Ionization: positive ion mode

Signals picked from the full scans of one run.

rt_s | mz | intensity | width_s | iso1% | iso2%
1087 | 446.765 | 3.6e1 | 10 | - | -
1087 | 442.753 | 3.5e1 | 13 | - | -
1087 | 438.755 | 3.3e1 | 9 | - | -
1087 | 272.856 | 2.8e1 | 6 | - | -
1087 | 399.742 | 2.4e1 | 11 | - | -
1087 | 548.644 | 2.4e1 | 11 | - | -
1087 | 550.643 | 2.0e1 | 14 | - | -
1087 | 780.488 | 1.9e1 | 5 | - | -
1088 | 546.646 | 3.6e1 | 9 | - | -
1088 | 450.769 | 2.0e1 | 11 | - | -
1088 | 677.568 | 1.5e1 | 6 | - | -
1088 | 784.473 | 1.4e1 | 10 | - | -
1088 | 377.838 | 1.4e1 | 5 | - | -
1089 | 440.759 | 4.4e1 | 14 | - | -
1089 | 441.762 | 3.7e1 | 10 | - | -
1089 | 401.746 | 2.9e1 | 12 | - | -
1089 | 710.531 | 2.2e1 | 6 | - | -
1091 | 436.767 | 1.7e1 | 13 | - | -
1092 | 546.654 | 2.6e1 | 5 | - | -
1092 | 131.970 | 1.6e1 | 8 | - | -
1093 | 380.840 | 3.8e1 | 8 | - | -
1093 | 379.838 | 2.0e1 | 5 | - | -
1094 | 386.836 | 3.3e1 | 16 | - | -
1094 | 407.739 | 2.0e1 | 10 | - | -
1094 | 274.861 | 1.8e1 | 11 | - | -
1095 | 378.838 | 2.5e1 | 7 | - | -
1095 | 236.936 | 2.4e1 | 11 | - | -
1095 | 421.778 | 1.3e1 | 16 | - | -
1095 | 285.893 | 9.1e0 | 10 | - | -
1096 | 380.833 | 4.4e1 | 9 | - | -
1096 | 382.837 | 3.9e1 | 15 | - | -
1096 | 384.842 | 3.8e1 | 17 | - | -
1096 | 139.961 | 2.5e1 | 17 | - | -
1098 | 384.834 | 3.2e1 | 33 | - | -
1099 | 137.963 | 2.6e1 | 10 | - | -
1099 | 381.840 | 2.0e1 | 6 | - | -
1099 | 144.964 | 1.5e1 | 15 | - | -
1099 | 545.651 | 1.4e1 | 10 | - | -
1099 | 248.862 | 1.4e1 | 14 | - | -
1100 | 135.944 | 1.2e1 | 10 | - | -
